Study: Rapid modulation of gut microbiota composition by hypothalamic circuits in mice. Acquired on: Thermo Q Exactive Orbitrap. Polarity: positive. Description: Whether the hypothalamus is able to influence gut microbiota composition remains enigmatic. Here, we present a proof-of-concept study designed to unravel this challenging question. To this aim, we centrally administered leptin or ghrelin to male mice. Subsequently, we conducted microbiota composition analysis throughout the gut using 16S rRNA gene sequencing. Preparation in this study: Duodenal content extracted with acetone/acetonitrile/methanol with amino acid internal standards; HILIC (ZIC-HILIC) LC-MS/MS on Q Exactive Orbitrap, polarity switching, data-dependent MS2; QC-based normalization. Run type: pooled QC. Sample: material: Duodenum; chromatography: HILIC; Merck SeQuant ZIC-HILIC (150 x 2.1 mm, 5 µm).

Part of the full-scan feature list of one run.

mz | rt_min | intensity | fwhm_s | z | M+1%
114.063 | 15.03 | 2.6e5 | 99 | - | -
395.228 | 15.03 | 1.3e5 | 13 | - | -
374.240 | 15.03 | 1.3e5 | 16 | - | -
487.088 | 15.03 | 6.8e4 | 29 | - | -
155.081 | 15.03 | 5.7e4 | 177 | - | -
369.263 | 15.03 | 4.0e4 | 183 | - | -
509.070 | 15.03 | 3.9e4 | 23 | - | -
347.986 | 15.03 | 3.1e4 | 26 | - | -
252.144 | 15.03 | 3.1e4 | 55 | - | -
190.144 | 15.03 | 2.6e4 | 119 | - | -
138.116 | 15.03 | 2.3e4 | 35 | - | -
154.086 | 15.03 | 2.2e4 | 22 | - | -
116.067 | 15.03 | 2.2e4 | 39 | - | -
132.077 | 15.08 | 5.6e5 | 32 | - | -
304.022 | 15.08 | 2.8e5 | 16 | - | -
142.939 | 15.08 | 2.8e5 | 29 | - | -
326.004 | 15.08 | 1.3e5 | 26 | - | -
169.061 | 15.08 | 1.2e5 | 170 | - | -
164.920 | 15.08 | 1.1e5 | 35 | - | -
137.983 | 15.08 | 8.7e4 | 26 | - | -
157.061 | 15.08 | 8.4e4 | 45 | - | -
257.932 | 15.08 | 6.3e4 | 13 | - | -
234.947 | 15.08 | 6.1e4 | 19 | - | -
154.072 | 15.08 | 5.0e4 | 42 | - | -
252.977 | 15.08 | 4.7e4 | 13 | - | -
152.082 | 15.08 | 4.3e4 | 190 | - | -
96.057 | 15.08 | 3.8e4 | 22 | - | -
376.986 | 15.08 | 3.6e4 | 13 | - | -
465.106 | 15.08 | 3.0e4 | 26 | - | -
341.978 | 15.08 | 2.7e4 | 19 | - | -
156.102 | 15.08 | 2.1e4 | 19 | - | -
197.103 | 15.14 | 4.8e5 | 16 | - | -
384.772 | 15.14 | 1.4e5 | 19 | 2 | 54
183.965 | 15.14 | 1.4e5 | 29 | - | -
206.114 | 15.14 | 1.1e5 | 13 | - | -
322.212 | 15.14 | 9.4e4 | 13 | - | -
262.888 | 15.14 | 6.2e4 | 16 | - | -
158.912 | 15.14 | 6.1e4 | 32 | - | -
432.280 | 15.14 | 5.5e4 | 112 | - | -
357.249 | 15.14 | 4.0e4 | 38 | - | -
271.074 | 15.14 | 2.5e4 | 13 | - | -
261.908 | 15.14 | 2.2e4 | 16 | - | -
294.181 | 15.19 | 2.5e5 | 13 | - | -
227.916 | 15.19 | 4.9e4 | 42 | - | -
113.107 | 15.19 | 2.9e4 | 58 | - | -
288.203 | 15.24 | 8.1e5 | 35 | 1 | 13
361.198 | 15.24 | 1.9e5 | 13 | - | -
227.114 | 15.24 | 1.3e5 | 22 | - | -
345.249 | 15.24 | 6.2e4 | 13 | - | -
600.370 | 15.24 | 4.9e4 | 13 | - | -
180.894 | 15.24 | 3.0e4 | 22 | - | -
158.093 | 15.24 | 2.1e4 | 29 | - | -
105.070 | 15.30 | 2.4e4 | 32 | - | -
234.956 | 15.30 | 2.2e4 | 54 | - | -
79.990 | 15.35 | 5.6e5 | 19 | - | -
188.139 | 15.35 | 1.5e5 | 16 | - | -
326.182 | 15.35 | 8.8e4 | 13 | - | -
142.948 | 15.35 | 8.0e4 | 64 | - | -
142.026 | 15.35 | 3.7e4 | 206 | - | -
152.107 | 15.35 | 3.3e4 | 707 | - | -
82.945 | 15.35 | 2.6e4 | 71 | - | -
68.045 | 15.35 | 2.5e4 | 29 | - | -
249.898 | 15.35 | 2.2e4 | 22 | - | -
83.074 | 15.35 | 2.2e4 | 26 | - | -
136.112 | 15.35 | 2.1e4 | 58 | - | -
180.022 | 15.35 | 2.1e4 | 58 | - | -
319.140 | 15.40 | 5.5e5 | 13 | - | -
240.170 | 15.40 | 1.8e5 | 16 | - | -
124.039 | 15.40 | 3.2e4 | 797 | - | -
132.003 | 15.40 | 3.0e4 | 83 | - | -
121.974 | 15.40 | 2.8e4 | 54 | - | -
143.118 | 15.40 | 2.6e4 | 58 | - | -
141.983 | 15.40 | 2.6e4 | 129 | - | -
114.055 | 15.46 | 6.2e4 | 42 | - | -
184.108 | 15.46 | 2.2e4 | 29 | - | -
416.261 | 15.51 | 4.7e4 | 13 | - | -
74.060 | 15.56 | 7.6e5 | 22 | - | -
260.197 | 15.56 | 6.3e5 | 16 | 1 | 11
203.139 | 15.56 | 2.2e5 | 29 | - | -
317.218 | 15.56 | 2.0e5 | 16 | - | -
128.107 | 15.56 | 1.0e5 | 302 | - | -
361.244 | 15.56 | 7.5e4 | 16 | - | -
389.250 | 15.56 | 4.5e4 | 13 | - | -
159.113 | 15.56 | 3.2e4 | 337 | - | -
283.103 | 15.56 | 2.6e4 | 61 | - | -
83.047 | 15.56 | 2.1e4 | 83 | - | -
351.253 | 15.56 | 2.0e4 | 22 | - | -
88.076 | 15.62 | 9.8e5 | 170 | - | -
79.990 | 15.62 | 6.4e5 | 32 | - | -
84.057 | 15.62 | 3.9e5 | 35 | - | -
223.988 | 15.62 | 1.1e5 | 141 | - | -
110.060 | 15.62 | 7.9e4 | 58 | - | -
256.175 | 15.62 | 4.3e4 | 106 | - | -
522.515 | 15.62 | 3.5e4 | 193 | - | -
155.974 | 15.62 | 3.0e4 | 77 | - | -
758.568 | 15.62 | 2.9e4 | 54 | - | -
196.004 | 15.62 | 2.7e4 | 70 | - | -
139.095 | 15.62 | 2.5e4 | 119 | - | -
174.938 | 15.62 | 2.3e4 | 26 | - | -
164.107 | 15.62 | 2.3e4 | 141 | - | -
148.043 | 15.62 | 2.1e4 | 42 | - | -
112.112 | 15.62 | 2.1e4 | 51 | - | -
267.962 | 15.62 | 2.1e4 | 42 | - | -
146.980 | 15.67 | 8.6e5 | 836 | - | -
141.113 | 15.67 | 8.5e5 | 45 | - | -
136.062 | 15.67 | 6.2e5 | 42 | - | -
123.055 | 15.67 | 5.0e5 | 48 | - | -
173.078 | 15.67 | 2.1e5 | 421 | - | -
192.944 | 15.67 | 9.1e4 | 54 | - | -
125.107 | 15.67 | 8.2e4 | 479 | - | -
108.057 | 15.67 | 7.4e4 | 67 | - | -
139.087 | 15.67 | 6.7e4 | 357 | - | -
190.097 | 15.67 | 6.6e4 | 19 | - | -
190.126 | 15.67 | 3.1e4 | 77 | - | -
166.098 | 15.67 | 3.0e4 | 58 | - | -
144.138 | 15.67 | 2.9e4 | 443 | - | -
138.043 | 15.67 | 2.8e4 | 61 | - | -
228.007 | 15.67 | 2.7e4 | 71 | - | -
159.124 | 15.67 | 2.6e4 | 61 | - | -
353.268 | 15.67 | 2.5e4 | 70 | - | -
224.186 | 15.67 | 2.5e4 | 119 | - | -
137.107 | 15.67 | 2.5e4 | 58 | - | -
138.116 | 15.67 | 2.3e4 | 32 | - | -
251.185 | 15.67 | 2.0e4 | 54 | - | -
62.060 | 15.72 | 4.3e5 | 112 | - | -
102.055 | 15.72 | 3.8e5 | 19 | - | -
61.029 | 15.72 | 3.0e5 | 19 | - | -
76.076 | 15.72 | 2.5e5 | 238 | - | -
136.076 | 15.72 | 7.4e4 | 351 | - | -
383.203 | 15.72 | 6.1e4 | 22 | - | -
384.772 | 15.72 | 5.7e4 | 16 | - | -
156.138 | 15.72 | 5.6e4 | 814 | - | -
130.123 | 15.72 | 4.8e4 | 421 | - | -
127.050 | 15.72 | 4.6e4 | 328 | - | -
127.061 | 15.72 | 4.4e4 | 212 | - | -
142.086 | 15.72 | 4.0e4 | 132 | - | -
126.128 | 15.72 | 3.9e4 | 215 | - | -
299.183 | 15.72 | 3.4e4 | 225 | - | -
173.092 | 15.72 | 3.4e4 | 96 | - | -
426.321 | 15.72 | 3.3e4 | 196 | - | -
171.076 | 15.72 | 3.2e4 | 80 | - | -
114.077 | 15.72 | 3.0e4 | 138 | - | -
182.139 | 15.72 | 2.5e4 | 119 | - | -
243.941 | 15.72 | 2.5e4 | 22 | - | -
226.951 | 15.72 | 2.4e4 | 35 | - | -
174.112 | 15.72 | 2.3e4 | 22 | - | -
142.050 | 15.72 | 2.3e4 | 26 | - | -
79.021 | 15.72 | 2.2e4 | 29 | - | -
227.925 | 15.72 | 2.2e4 | 51 | - | -
114.091 | 15.78 | 1.4e5 | 116 | - | -
306.279 | 15.78 | 7.4e4 | 157 | - | -
205.097 | 15.78 | 4.2e4 | 77 | - | -
152.039 | 15.78 | 3.8e4 | 42 | - | -
215.139 | 15.78 | 3.3e4 | 183 | - | -
352.295 | 15.78 | 3.3e4 | 148 | - | -
166.052 | 15.78 | 2.6e4 | 32 | - | -
175.108 | 15.78 | 2.6e4 | 35 | - | -
136.087 | 15.78 | 2.6e4 | 58 | - | -
295.226 | 15.78 | 2.4e4 | 16 | - | -
162.058 | 15.78 | 2.2e4 | 38 | - | -
196.097 | 15.78 | 2.1e4 | 22 | - | -
64.018 | 15.78 | 2.1e4 | 38 | - | -
520.509 | 15.83 | 4.4e5 | 556 | 1 | 37
114.062 | 15.83 | 3.0e5 | 99 | - | -
255.145 | 15.83 | 2.7e5 | 13 | - | -
83.040 | 15.83 | 1.5e5 | 58 | - | -
114.034 | 15.83 | 9.3e4 | 80 | - | -
199.180 | 15.83 | 5.9e4 | 202 | - | -
140.071 | 15.83 | 2.9e4 | 116 | - | -
141.077 | 15.83 | 2.3e4 | 71 | - | -
150.091 | 15.83 | 2.2e4 | 42 | - | -
66.034 | 15.88 | 2.2e5 | 67 | - | -
192.062 | 15.88 | 1.2e5 | 55 | - | -
388.254 | 15.88 | 1.1e5 | 32 | - | -
168.025 | 15.88 | 6.8e4 | 42 | - | -
506.493 | 15.88 | 4.5e4 | 61 | - | -
167.048 | 15.88 | 4.0e4 | 48 | - | -
464.253 | 15.88 | 3.9e4 | 13 | - | -
110.008 | 15.88 | 3.8e4 | 42 | - | -
342.177 | 15.88 | 3.6e4 | 13 | - | -
167.081 | 15.88 | 2.5e4 | 100 | - | -
72.044 | 15.88 | 2.3e4 | 103 | - | -
151.035 | 15.94 | 8.9e5 | 55 | 1 | 12
79.029 | 15.94 | 5.6e5 | 334 | 1 | 4
102.091 | 15.94 | 3.1e5 | 167 | - | -
165.051 | 15.94 | 2.4e5 | 55 | - | -
347.228 | 15.94 | 1.1e5 | 16 | - | -
541.298 | 15.94 | 8.0e4 | 13 | - | -
82.053 | 15.94 | 6.0e4 | 74 | - | -
94.045 | 15.94 | 5.0e4 | 51 | - | -
114.055 | 15.94 | 4.5e4 | 13 | - | -
181.014 | 15.94 | 3.8e4 | 93 | - | -
170.117 | 15.94 | 3.3e4 | 93 | - | -
208.918 | 15.94 | 2.9e4 | 54 | - | -
150.128 | 15.94 | 2.9e4 | 646 | - | -
123.040 | 15.94 | 2.8e4 | 64 | - | -
170.041 | 15.94 | 2.8e4 | 38 | - | -
310.310 | 15.94 | 2.5e4 | 61 | - | -
177.996 | 15.94 | 2.3e4 | 48 | - | -
202.144 | 15.94 | 2.3e4 | 26 | - | -
260.197 | 15.99 | 5.1e5 | 16 | 1 | 11
271.152 | 15.99 | 1.5e5 | 13 | 2 | 28
418.266 | 15.99 | 6.2e4 | 16 | - | -
141.113 | 16.10 | 7.5e5 | 45 | - | -
136.062 | 16.10 | 5.6e5 | 23 | - | -
259.086 | 16.10 | 4.7e5 | 13 | - | -
170.092 | 16.10 | 2.9e5 | 22 | - | -
114.100 | 16.10 | 8.0e4 | 22 | - | -
189.102 | 16.10 | 2.8e4 | 212 | - | -
354.336 | 16.10 | 2.6e4 | 61 | - | -
208.133 | 16.10 | 2.0e4 | 61 | - | -
179.118 | 16.10 | 2.0e4 | 32 | - | -
79.990 | 16.15 | 6.2e5 | 13 | - | -
110.060 | 16.15 | 7.8e4 | 26 | - | -
114.055 | 16.15 | 5.7e4 | 29 | - | -
375.234 | 16.15 | 5.5e4 | 13 | - | -
282.279 | 16.15 | 4.6e4 | 379 | - | -
324.166 | 16.15 | 4.1e4 | 13 | - | -
263.024 | 16.15 | 3.5e4 | 19 | - | -
137.051 | 16.15 | 2.5e4 | 45 | - | -
112.076 | 16.15 | 2.5e4 | 276 | - | -
226.165 | 16.15 | 2.4e4 | 125 | - | -
110.071 | 16.21 | 5.4e5 | 16 | - | -
118.079 | 16.21 | 2.9e5 | 16 | - | -
187.070 | 16.21 | 2.4e5 | 19 | - | -
164.085 | 16.21 | 1.9e5 | 13 | - | -
157.074 | 16.21 | 1.7e5 | 16 | - | -
83.081 | 16.21 | 1.4e5 | 22 | - | -
256.001 | 16.21 | 1.2e5 | 19 | - | -
306.159 | 16.21 | 1.0e5 | 16 | - | -
333.128 | 16.21 | 8.4e4 | 10 | - | -
224.051 | 16.21 | 8.1e4 | 16 | - | -
317.218 | 16.21 | 8.0e4 | 13 | - | -
387.047 | 16.21 | 5.9e4 | 13 | - | -
365.065 | 16.21 | 5.5e4 | 13 | - | -
216.014 | 16.21 | 5.5e4 | 19 | - | -
272.991 | 16.21 | 4.5e4 | 16 | - | -
81.065 | 16.21 | 4.3e4 | 22 | - | -
339.142 | 16.21 | 4.0e4 | 19 | - | -
167.093 | 16.21 | 2.0e4 | 32 | - | -
200.041 | 16.26 | 3.5e5 | 19 | - | -
209.052 | 16.26 | 1.1e5 | 26 | - | -
194.033 | 16.26 | 5.9e4 | 13 | - | -
156.082 | 16.26 | 5.9e4 | 16 | - | -
277.983 | 16.26 | 4.9e4 | 19 | - | -
246.033 | 16.26 | 3.8e4 | 13 | - | -
241.042 | 16.26 | 3.8e4 | 13 | - | -
361.124 | 16.26 | 2.7e4 | 13 | - | -
156.113 | 16.26 | 2.2e4 | 48 | - | -
180.087 | 16.26 | 2.0e4 | 22 | - | -
285.018 | 16.31 | 5.5e4 | 19 | - | -
245.972 | 16.31 | 4.9e4 | 19 | - | -
83.068 | 16.31 | 3.9e4 | 80 | - | -
294.973 | 16.31 | 3.8e4 | 16 | - | -
345.224 | 16.31 | 3.8e4 | 42 | - | -
208.039 | 16.31 | 2.7e4 | 64 | - | -
251.185 | 16.37 | 2.4e4 | 32 | - | -
74.060 | 16.42 | 7.6e5 | 32 | - | -
136.062 | 16.42 | 4.9e5 | 19 | - | -
111.055 | 16.42 | 2.7e5 | 32 | - | -
83.080 | 16.42 | 1.7e5 | 26 | - | -
124.087 | 16.42 | 1.1e5 | 32 | - | -
89.071 | 16.42 | 9.1e4 | 578 | - | -
161.128 | 16.42 | 7.8e4 | 16 | - | -
142.061 | 16.42 | 6.4e4 | 64 | - | -
108.057 | 16.42 | 6.2e4 | 16 | - | -
118.066 | 16.42 | 5.8e4 | 32 | - | -
96.057 | 16.42 | 4.2e4 | 58 | - | -
139.098 | 16.42 | 2.3e4 | 61 | - | -
166.123 | 16.42 | 2.2e4 | 80 | - | -
123.055 | 16.47 | 4.1e5 | 26 | - | -
67.042 | 16.47 | 3.8e5 | 83 | - | -
102.091 | 16.47 | 3.3e5 | 68 | 1 | 7
347.228 | 16.47 | 1.6e5 | 13 | - | -
114.098 | 16.47 | 8.5e4 | 84 | - | -
99.055 | 16.47 | 6.8e4 | 537 | - | -
82.053 | 16.47 | 6.6e4 | 61 | - | -
175.108 | 16.47 | 5.4e4 | 16 | - | -
253.129 | 16.47 | 4.5e4 | 22 | - | -
265.013 | 16.47 | 3.2e4 | 29 | - | -
215.125 | 16.47 | 2.9e4 | 64 | - | -
171.076 | 16.47 | 2.8e4 | 42 | - | -
137.051 | 16.47 | 2.6e4 | 51 | - | -
538.518 | 16.47 | 2.3e4 | 48 | - | -
307.282 | 16.47 | 2.2e4 | 32 | - | -
170.129 | 16.47 | 2.1e4 | 42 | - | -
324.289 | 16.47 | 2.1e4 | 22 | - | -
190.126 | 16.47 | 2.0e4 | 22 | - | -
143.118 | 16.47 | 2.0e4 | 119 | - | -
79.990 | 16.53 | 6.9e5 | 64 | - | -
349.230 | 16.53 | 4.4e5 | 10 | - | -
84.057 | 16.53 | 4.3e5 | 77 | - | -
274.187 | 16.53 | 3.0e5 | 22 | - | -
489.115 | 16.53 | 2.1e5 | 22 | 1 | 13
219.083 | 16.53 | 1.5e5 | 16 | - | -
130.097 | 16.53 | 1.5e5 | 16 | - | -
282.078 | 16.53 | 1.4e5 | 19 | - | -
260.096 | 16.53 | 1.2e5 | 19 | - | -
275.043 | 16.53 | 1.0e5 | 13 | - | -
158.092 | 16.53 | 9.9e4 | 13 | - | -
213.075 | 16.53 | 8.0e4 | 19 | - | -
129.139 | 16.53 | 7.1e4 | 103 | - | -
278.153 | 16.53 | 5.1e4 | 19 | - | -
303.202 | 16.53 | 4.9e4 | 13 | - | -
207.109 | 16.53 | 4.7e4 | 13 | - | -
184.124 | 16.53 | 4.7e4 | 13 | - | -
295.077 | 16.53 | 3.1e4 | 13 | - | -
114.079 | 16.53 | 2.3e4 | 71 | - | -
119.082 | 16.53 | 2.1e4 | 35 | - | -
375.235 | 16.63 | 9.2e4 | 16 | - | -
68.045 | 16.63 | 2.7e4 | 42 | - | -
257.124 | 16.69 | 3.2e5 | 16 | - | -
170.092 | 16.69 | 3.1e5 | 13 | - | -
66.034 | 16.69 | 2.1e5 | 23 | - | -
246.181 | 16.69 | 1.5e5 | 13 | - | -
511.097 | 16.69 | 5.6e4 | 19 | - | -
260.171 | 16.69 | 5.0e4 | 10 | - | -
181.133 | 16.69 | 3.8e4 | 26 | - | -
171.113 | 16.69 | 2.8e4 | 42 | - | -
123.100 | 16.69 | 2.2e4 | 45 | - | -
150.091 | 16.69 | 2.1e4 | 32 | - | -
112.112 | 16.74 | 2.3e4 | 48 | - | -
76.039 | 16.79 | 9.6e5 | 23 | - | -
227.114 | 16.79 | 8.1e5 | 16 | 1 | 8
141.113 | 16.85 | 5.5e5 | 32 | - | -
142.939 | 16.85 | 6.6e4 | 23 | - | -
347.229 | 16.85 | 6.0e4 | 16 | - | -
80.033 | 16.85 | 2.1e4 | 68 | - | -
123.055 | 16.90 | 4.0e5 | 58 | - | -
214.647 | 16.90 | 1.9e5 | 19 | 2 | 21
570.324 | 16.90 | 1.3e5 | 16 | - | -
114.091 | 16.90 | 1.3e5 | 26 | - | -
242.642 | 16.90 | 5.4e4 | 13 | - | -
73.076 | 16.90 | 2.7e4 | 93 | - | -
88.076 | 16.96 | 8.7e5 | 55 | - | -
155.127 | 16.96 | 5.8e5 | 16 | - | -
357.249 | 16.96 | 3.8e5 | 19 | 1 | 19
169.095 | 16.96 | 2.9e5 | 16 | - | -
191.077 | 16.96 | 2.9e5 | 16 | - | -
247.037 | 16.96 | 1.3e5 | 16 | - | -
272.172 | 16.96 | 1.1e5 | 10 | - | -
81.047 | 16.96 | 9.4e4 | 35 | - | -
148.110 | 16.96 | 7.1e4 | 10 | - | -
187.180 | 16.96 | 7.0e4 | 13 | - | -
137.104 | 16.96 | 6.7e4 | 13 | - | -
264.027 | 16.96 | 6.7e4 | 16 | - | -
237.008 | 16.96 | 5.9e4 | 16 | - | -
343.208 | 16.96 | 5.8e4 | 19 | - | -
276.054 | 16.96 | 5.8e4 | 19 | - | -
269.019 | 16.96 | 5.4e4 | 13 | - | -
312.178 | 16.96 | 4.7e4 | 39 | - | -
254.072 | 16.96 | 4.5e4 | 16 | - | -
286.009 | 16.96 | 4.3e4 | 13 | - | -
258.990 | 16.96 | 4.1e4 | 19 | - | -
96.057 | 16.96 | 3.6e4 | 32 | - | -
267.062 | 16.96 | 3.4e4 | 13 | - | -
168.113 | 16.96 | 3.1e4 | 61 | - | -
154.123 | 16.96 | 2.7e4 | 58 | - | -
83.058 | 17.01 | 3.2e5 | 45 | - | -
232.165 | 17.01 | 5.8e4 | 13 | - | -
156.102 | 17.01 | 2.1e4 | 16 | - | -
520.332 | 17.01 | 2.0e4 | 32 | - | -
173.128 | 17.06 | 2.7e4 | 270 | - | -
295.227 | 17.06 | 2.4e4 | 32 | - | -
310.310 | 17.06 | 2.3e4 | 174 | - | -
76.039 | 17.12 | 6.9e5 | 19 | - | -
185.128 | 17.12 | 2.9e5 | 16 | 2 | 24
246.181 | 17.12 | 2.6e5 | 16 | 1 | 9
369.249 | 17.12 | 1.3e5 | 16 | - | -
83.080 | 17.12 | 1.2e5 | 35 | - | -
114.055 | 17.12 | 3.8e4 | 58 | - | -
352.295 | 17.12 | 2.3e4 | 103 | - | -
118.066 | 17.17 | 8.9e4 | 26 | - | -
160.097 | 17.17 | 5.9e4 | 244 | - | -
123.092 | 17.17 | 4.2e4 | 84 | - | -
123.594 | 17.17 | 3.6e4 | 13 | - | -
142.098 | 17.17 | 2.6e4 | 138 | - | -
159.124 | 17.17 | 2.4e4 | 93 | - | -
114.128 | 17.17 | 2.3e4 | 26 | - | -
150.077 | 17.17 | 2.2e4 | 52 | - | -
158.081 | 17.17 | 2.1e4 | 42 | - | -
60.045 | 17.22 | 1.7e5 | 45 | - | -
257.124 | 17.22 | 1.3e5 | 13 | - | -
329.193 | 17.22 | 3.6e4 | 13 | - | -
114.100 | 17.28 | 4.7e4 | 23 | - | -
345.213 | 17.28 | 3.8e4 | 19 | - | -
133.097 | 17.33 | 3.5e5 | 10 | 1 | 6
260.197 | 17.33 | 4.1e4 | 16 | - | -
189.160 | 17.39 | 5.0e5 | 16 | - | -
317.193 | 17.39 | 4.7e4 | 13 | - | -
66.034 | 17.44 | 1.8e5 | 13 | - | -
114.063 | 17.44 | 1.6e5 | 90 | - | -
177.061 | 17.44 | 3.5e4 | 19 | - | -
315.202 | 17.44 | 3.0e4 | 16 | - | -
76.039 | 17.49 | 9.7e5 | 48 | - | -
150.058 | 17.49 | 6.7e5 | 61 | - | -
141.113 | 17.49 | 5.2e5 | 16 | - | -
84.057 | 17.49 | 3.5e5 | 29 | - | -
83.058 | 17.49 | 3.2e5 | 42 | - | -
114.062 | 17.49 | 1.7e5 | 93 | - | -
